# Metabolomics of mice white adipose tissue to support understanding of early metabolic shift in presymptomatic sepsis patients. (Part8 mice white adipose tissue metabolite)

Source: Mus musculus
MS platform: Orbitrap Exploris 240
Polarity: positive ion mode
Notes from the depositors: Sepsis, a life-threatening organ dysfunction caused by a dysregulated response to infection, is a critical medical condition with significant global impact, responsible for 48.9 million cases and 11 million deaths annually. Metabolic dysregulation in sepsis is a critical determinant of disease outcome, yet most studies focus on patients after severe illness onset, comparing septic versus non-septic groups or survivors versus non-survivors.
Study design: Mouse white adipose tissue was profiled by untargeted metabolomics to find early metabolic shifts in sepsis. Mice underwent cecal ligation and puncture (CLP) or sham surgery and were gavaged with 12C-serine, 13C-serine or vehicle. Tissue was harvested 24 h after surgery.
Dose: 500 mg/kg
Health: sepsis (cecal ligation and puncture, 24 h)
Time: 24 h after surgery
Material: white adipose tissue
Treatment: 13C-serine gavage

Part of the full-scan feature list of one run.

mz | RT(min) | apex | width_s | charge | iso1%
281.051 | 7.74 | 4.0e5 | 4 | - | -
313.077 | 7.74 | 4.0e5 | 4 | - | -
199.180 | 7.76 | 4.6e5 | 5 | - | -
95.085 | 7.77 | 6.7e5 | 6 | - | -
97.101 | 7.77 | 4.6e5 | 3 | - | -
133.101 | 7.77 | 4.1e5 | 3 | - | -
246.222 | 7.77 | 3.8e5 | 4 | - | -
151.148 | 7.77 | 3.5e5 | 4 | - | -
119.085 | 7.77 | 3.0e5 | 3 | - | -
139.112 | 7.77 | 2.9e5 | 12 | - | -
821.513 | 7.78 | 4.9e5 | 7 | - | -
203.086 | 7.78 | 4.2e5 | 17 | - | -
658.288 | 7.78 | 3.4e5 | 3 | - | -
821.671 | 7.78 | 3.2e5 | 4 | - | -
123.080 | 7.78 | 2.3e5 | 12 | - | -
255.159 | 7.79 | 6.0e5 | 3 | - | -
889.891 | 7.79 | 4.3e5 | 4 | - | -
241.178 | 7.79 | 4.2e5 | 4 | - | -
617.357 | 7.79 | 3.9e5 | 4 | - | -
821.440 | 7.79 | 3.4e5 | 5 | - | -
127.112 | 7.79 | 3.2e5 | 4 | - | -
195.138 | 7.81 | 4.2e5 | 7 | - | -
217.143 | 7.81 | 2.3e5 | 7 | - | -
191.164 | 7.82 | 6.2e5 | 3 | - | -
219.138 | 7.82 | 4.9e5 | 4 | - | -
289.141 | 7.82 | 2.8e5 | 6 | - | -
239.059 | 7.83 | 6.0e5 | 3 | - | -
245.100 | 7.83 | 2.1e5 | 59 | - | -
240.196 | 7.84 | 5.6e5 | 3 | - | -
215.164 | 7.84 | 5.1e5 | 5 | - | -
241.141 | 7.84 | 4.4e5 | 3 | - | -
201.149 | 7.84 | 3.7e5 | 3 | - | -
183.138 | 7.84 | 3.2e5 | 7 | - | -
236.907 | 7.84 | 3.0e5 | 86 | - | -
99.044 | 7.84 | 2.2e5 | 5 | - | -
308.171 | 7.85 | 5.8e5 | 4 | - | -
100.076 | 7.85 | 2.7e5 | 7 | - | -
317.243 | 7.86 | 6.9e5 | 3 | - | -
237.147 | 7.86 | 4.3e5 | 6 | - | -
102.091 | 7.86 | 2.9e5 | 3 | - | -
137.132 | 7.86 | 2.7e5 | 4 | - | -
185.154 | 7.86 | 2.5e5 | 7 | - | -
226.951 | 7.86 | 1.9e5 | 55 | - | -
116.107 | 7.88 | 1.5e5 | 3 | - | -
348.990 | 7.89 | 6.6e5 | 3 | - | -
254.994 | 7.89 | 5.6e5 | 3 | - | -
350.987 | 7.89 | 5.6e5 | 3 | - | -
176.989 | 7.89 | 4.2e5 | 3 | - | -
268.238 | 7.89 | 2.1e5 | 3 | - | -
98.984 | 7.90 | 5.0e5 | 4 | - | -
392.228 | 7.90 | 5.0e5 | 3 | - | -
244.206 | 7.90 | 3.8e5 | 3 | - | -
358.050 | 7.90 | 1.8e5 | 3 | - | -
207.174 | 7.91 | 2.6e5 | 18 | - | -
253.143 | 7.91 | 2.3e5 | 5 | - | -
325.199 | 7.91 | 1.7e5 | 5 | - | -
308.185 | 7.92 | 3.1e5 | 3 | - | -
223.117 | 7.92 | 1.7e5 | 55 | - | -
366.285 | 7.92 | 1.5e5 | 7 | - | -
197.154 | 7.93 | 3.3e5 | 22 | - | -
822.315 | 7.93 | 3.2e5 | 3 | - | -
210.185 | 7.93 | 2.9e5 | 3 | - | -
266.139 | 7.93 | 2.7e5 | 3 | - | -
169.086 | 7.93 | 1.7e5 | 32 | - | -
179.143 | 7.93 | 1.6e5 | 9 | - | -
357.049 | 7.93 | 1.4e5 | 3 | - | -
242.211 | 7.94 | 4.8e5 | 3 | - | -
264.193 | 7.94 | 2.1e5 | 3 | - | -
286.201 | 7.94 | 1.9e5 | 3 | - | -
313.143 | 7.94 | 1.4e5 | 7 | - | -
91.054 | 7.94 | 1.2e5 | 5 | - | -
87.083 | 7.95 | 4.6e5 | 10 | - | -
314.850 | 7.95 | 3.2e5 | 86 | - | -
803.014 | 7.95 | 2.0e5 | 4 | - | -
84.081 | 7.95 | 1.2e5 | 51 | - | -
168.920 | 7.95 | 1.2e5 | 5 | - | -
121.101 | 7.95 | 1.2e5 | 9 | - | -
247.227 | 7.95 | 1.1e5 | 5 | - | -
165.091 | 7.95 | 1.1e5 | 6 | - | -
130.963 | 7.96 | 1.6e5 | 53 | - | -
127.956 | 7.96 | 1.2e5 | 24 | - | -
277.179 | 7.97 | 3.7e5 | 5 | - | -
396.274 | 7.97 | 3.1e5 | 3 | - | -
311.185 | 7.97 | 2.0e5 | 3 | - | -
163.075 | 7.97 | 1.8e5 | 5 | - | -
255.195 | 7.97 | 1.0e5 | 5 | - | -
97.101 | 7.99 | 6.2e5 | 3 | - | -
309.204 | 7.99 | 4.6e5 | 5 | - | -
177.127 | 7.99 | 2.9e5 | 4 | - | -
255.136 | 7.99 | 2.9e5 | 3 | - | -
179.107 | 7.99 | 1.6e5 | 13 | - | -
427.317 | 8.00 | 4.2e5 | 3 | - | -
187.148 | 8.00 | 3.4e5 | 3 | - | -
205.159 | 8.00 | 3.2e5 | 5 | - | -
803.157 | 8.00 | 2.5e5 | 5 | - | -
240.196 | 8.00 | 2.3e5 | 3 | - | -
382.300 | 8.00 | 2.0e5 | 13 | - | -
449.299 | 8.00 | 1.6e5 | 3 | - | -
153.091 | 8.00 | 1.4e5 | 51 | - | -
301.141 | 8.01 | 1.2e5 | 9 | - | -
131.961 | 8.01 | 1.2e5 | 6 | - | -
115.039 | 8.01 | 1.1e5 | 10 | - | -
98.096 | 8.01 | 9.5e4 | 4 | - | -
213.149 | 8.02 | 3.1e5 | 30 | - | -
339.214 | 8.02 | 2.7e5 | 3 | - | -
307.188 | 8.02 | 2.7e5 | 3 | - | -
227.127 | 8.02 | 1.7e5 | 39 | - | -
100.112 | 8.02 | 1.4e5 | 49 | - | -
378.813 | 8.02 | 9.7e4 | 14 | - | -
376.298 | 8.03 | 5.4e5 | 20 | - | -
295.190 | 8.03 | 5.1e5 | 3 | - | -
318.281 | 8.03 | 3.8e5 | 3 | - | -
285.206 | 8.03 | 3.2e5 | 4 | - | -
384.275 | 8.03 | 2.6e5 | 7 | - | -
267.195 | 8.03 | 2.5e5 | 17 | - | -
241.143 | 8.03 | 2.2e5 | 4 | - | -
279.232 | 8.03 | 1.9e5 | 4 | - | -
236.072 | 8.03 | 1.1e5 | 7 | - | -
72.044 | 8.03 | 9.9e4 | 7 | - | -
299.062 | 8.04 | 6.1e5 | 8 | - | -
500.379 | 8.04 | 3.1e5 | 5 | - | -
297.242 | 8.04 | 2.9e5 | 3 | - | -
313.077 | 8.04 | 2.8e5 | 10 | - | -
269.174 | 8.04 | 2.2e5 | 24 | - | -
297.046 | 8.04 | 2.2e5 | 5 | - | -
213.185 | 8.04 | 1.9e5 | 22 | - | -
198.185 | 8.05 | 5.8e5 | 3 | - | -
287.233 | 8.05 | 1.9e5 | 3 | - | -
196.170 | 8.05 | 1.7e5 | 59 | - | -
251.185 | 8.05 | 1.1e5 | 3 | - | -
340.348 | 8.06 | 2.9e5 | 17 | - | -
369.384 | 8.06 | 2.7e5 | 19 | - | -
227.201 | 8.07 | 6.2e5 | 4 | - | -
359.316 | 8.07 | 3.9e5 | 14 | - | -
210.185 | 8.07 | 2.9e5 | 5 | - | -
223.169 | 8.07 | 2.7e5 | 23 | - | -
217.107 | 8.07 | 2.3e5 | 7 | - | -
183.174 | 8.07 | 1.7e5 | 30 | - | -
117.091 | 8.07 | 1.4e5 | 26 | - | -
281.174 | 8.07 | 1.2e5 | 6 | - | -
460.270 | 8.08 | 4.8e5 | 3 | - | -
184.170 | 8.08 | 3.8e5 | 3 | - | -
281.138 | 8.08 | 3.6e5 | 3 | - | -
173.154 | 8.08 | 3.5e5 | 5 | - | -
319.175 | 8.08 | 3.5e5 | 3 | - | -
488.301 | 8.08 | 2.8e5 | 3 | - | -
74.060 | 8.08 | 2.2e5 | 61 | - | -
115.112 | 8.08 | 2.0e5 | 4 | - | -
511.280 | 8.08 | 2.0e5 | 3 | - | -
185.154 | 8.08 | 1.2e5 | 13 | - | -
616.177 | 8.09 | 4.9e5 | 3 | - | -
271.188 | 8.09 | 3.2e5 | 5 | - | -
141.091 | 8.09 | 1.2e5 | 52 | - | -
254.211 | 8.11 | 4.6e5 | 3 | - | -
272.222 | 8.11 | 3.1e5 | 3 | - | -
620.363 | 8.11 | 2.7e5 | 3 | - | -
130.159 | 8.11 | 2.6e5 | 74 | - | -
225.185 | 8.11 | 1.6e5 | 51 | - | -
388.254 | 8.11 | 1.4e5 | 48 | - | -
371.315 | 8.11 | 1.3e5 | 17 | - | -
229.199 | 8.11 | 1.1e5 | 4 | - | -
214.253 | 8.12 | 6.0e5 | 3 | - | -
341.305 | 8.12 | 1.9e5 | 14 | - | -
175.148 | 8.12 | 1.7e5 | 10 | - | -
267.157 | 8.12 | 1.5e5 | 5 | - | -
313.957 | 8.12 | 1.1e5 | 10 | - | -
299.258 | 8.12 | 9.6e4 | 15 | - | -
225.128 | 8.13 | 4.2e5 | 4 | - | -
331.217 | 8.13 | 3.9e5 | 3 | - | -
283.188 | 8.13 | 2.9e5 | 4 | - | -
226.217 | 8.13 | 1.9e5 | 3 | - | -
91.054 | 8.13 | 1.2e5 | 10 | - | -
98.096 | 8.13 | 1.1e5 | 40 | - | -
221.153 | 8.13 | 9.4e4 | 8 | - | -
430.347 | 8.14 | 5.6e5 | 3 | - | -
253.180 | 8.14 | 4.8e5 | 6 | - | -
143.070 | 8.14 | 4.4e5 | 3 | - | -
706.328 | 8.14 | 4.1e5 | 3 | - | -
111.044 | 8.14 | 3.2e5 | 2 | - | -
377.300 | 8.14 | 3.1e5 | 3 | - | -
203.128 | 8.14 | 2.7e5 | 5 | - | -
115.075 | 8.14 | 1.5e5 | 19 | - | -
251.163 | 8.14 | 1.5e5 | 14 | - | -
167.143 | 8.14 | 1.4e5 | 6 | - | -
248.900 | 8.14 | 9.7e4 | 7 | - | -
177.127 | 8.15 | 3.8e5 | 4 | - | -
135.117 | 8.15 | 3.4e5 | 3 | - | -
200.237 | 8.15 | 3.2e5 | 3 | - | -
253.141 | 8.15 | 2.8e5 | 5 | - | -
149.132 | 8.15 | 2.8e5 | 4 | - | -
139.075 | 8.15 | 1.1e5 | 4 | - | -
195.101 | 8.15 | 1.1e5 | 7 | - | -
99.080 | 8.15 | 1.0e5 | 3 | - | -
93.070 | 8.15 | 9.2e4 | 4 | - | -
310.235 | 8.16 | 6.4e5 | 3 | - | -
294.206 | 8.16 | 4.2e5 | 3 | - | -
219.174 | 8.16 | 2.9e5 | 7 | - | -
153.127 | 8.16 | 2.9e5 | 4 | - | -
149.060 | 8.16 | 2.7e5 | 3 | - | -
149.096 | 8.16 | 1.5e5 | 7 | - | -
